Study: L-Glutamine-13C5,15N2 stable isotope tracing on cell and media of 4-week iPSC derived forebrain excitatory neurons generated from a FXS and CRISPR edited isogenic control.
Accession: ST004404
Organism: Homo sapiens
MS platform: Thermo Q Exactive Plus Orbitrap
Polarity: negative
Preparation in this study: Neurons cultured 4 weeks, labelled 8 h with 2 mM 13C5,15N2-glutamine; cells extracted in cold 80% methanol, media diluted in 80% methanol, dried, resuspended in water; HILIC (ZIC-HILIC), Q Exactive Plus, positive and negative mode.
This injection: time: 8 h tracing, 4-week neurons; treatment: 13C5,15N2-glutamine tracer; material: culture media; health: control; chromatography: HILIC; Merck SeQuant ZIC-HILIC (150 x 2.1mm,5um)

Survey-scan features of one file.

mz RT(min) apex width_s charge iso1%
94.003 9.36 4.8e5 4 - -
104.024 9.36 3.0e5 6 - -
98.035 9.36 2.9e5 7 - -
76.003 9.36 2.7e5 7 - -
164.071 9.36 2.1e5 242 - -
175.062 9.39 1.2e6 6 - -
186.078 9.39 1.1e6 6 - -
162.066 9.39 9.6e5 6 - -
189.077 9.39 9.2e5 6 - -
187.062 9.39 9.0e5 4 - -
149.046 9.39 8.5e5 6 - -
172.062 9.39 8.4e5 6 - -
173.046 9.39 8.3e5 6 - -
160.051 9.39 8.0e5 6 - -
93.008 9.39 7.9e5 6 - -
202.073 9.39 7.8e5 6 - -
119.024 9.39 6.7e5 6 - -
198.078 9.39 6.2e5 6 - -
146.035 9.39 6.1e5 6 - -
216.089 9.39 5.8e5 6 - -
116.024 9.39 5.8e5 6 - -
214.073 9.39 5.8e5 6 - -
213.089 9.39 5.7e5 4 - -
158.046 9.39 5.5e5 4 - -
164.046 9.39 5.3e5 4 - -
210.078 9.39 5.2e5 4 - -
190.073 9.39 5.2e5 4 - -
117.019 9.39 5.1e5 6 - -
228.089 9.39 5.0e5 4 1 2
120.019 9.39 4.8e5 6 - -
196.062 9.39 4.5e5 4 - -
188.057 9.39 4.4e5 4 - -
152.046 9.39 4.3e5 7 - -
159.030 9.39 4.3e5 6 - -
185.082 9.39 4.2e5 6 - -
178.061 9.39 4.1e5 6 - -
166.061 9.39 4.1e5 6 - -
123.019 9.39 4.1e5 4 - -
225.089 9.39 4.0e5 4 1 19
161.082 9.39 3.8e5 6 - -
174.066 9.39 3.8e5 6 - -
174.946 9.39 3.7e5 91 - -
183.067 9.39 3.6e5 4 - -
191.057 9.39 3.6e5 4 - -
158.035 9.39 3.6e5 4 - -
204.089 9.39 3.5e5 6 - -
147.030 9.39 3.4e5 6 - -
205.073 9.39 3.3e5 4 - -
237.089 9.39 3.3e5 3 - -
169.051 9.39 3.2e5 4 - -
140.045 9.39 3.2e5 6 - -
203.057 9.39 3.1e5 4 - -
155.035 9.39 3.1e5 6 - -
156.056 9.39 3.1e5 6 - -
142.040 9.39 3.1e5 4 - -
132.019 9.39 3.1e5 6 - -
243.100 9.39 3.0e5 4 - -
160.062 9.39 3.0e5 4 - -
241.084 9.39 3.0e5 4 1 2
212.094 9.39 3.0e5 4 - -
199.062 9.39 2.9e5 4 - -
119.060 9.39 2.9e5 7 - -
203.093 9.39 2.9e5 4 - -
229.084 9.39 2.9e5 4 - -
176.046 9.39 2.9e5 4 - -
193.072 9.39 2.8e5 7 - -
230.105 9.39 2.8e5 4 - -
174.078 9.39 2.8e5 4 - -
191.093 9.39 2.7e5 4 - -
118.004 9.39 2.7e5 4 - -
172.051 9.39 2.7e5 4 - -
182.046 9.39 2.6e5 6 - -
255.100 9.39 2.6e5 4 - -
165.077 9.39 2.5e5 4 - -
232.084 9.39 2.5e5 4 - -
143.035 9.39 2.4e5 6 - -
269.116 9.39 2.3e5 3 - -
242.105 9.39 2.3e5 3 - -
217.073 9.39 2.1e5 4 - -
240.089 9.39 2.1e5 4 - -
149.035 9.39 2.1e5 4 - -
80.962 9.39 2.1e5 19 - -
197.082 9.39 2.0e5 4 - -
226.073 9.39 2.0e5 4 - -
223.074 9.39 2.0e5 4 - -
230.068 9.39 1.9e5 4 - -
246.100 9.39 1.8e5 4 - -
224.094 9.39 1.7e5 4 - -
253.085 9.39 1.7e5 4 - -
244.084 9.39 1.7e5 4 - -
267.100 9.39 1.7e5 4 - -
257.116 9.39 1.6e5 4 - -
239.105 9.39 1.6e5 4 - -
115.029 9.39 1.6e5 4 - -
282.111 9.39 1.6e5 4 - -
188.093 9.39 1.6e5 4 - -
165.041 9.39 1.5e5 6 - -
251.105 9.39 1.5e5 4 - -
222.078 9.39 1.5e5 3 - -
227.069 9.39 1.5e5 4 - -
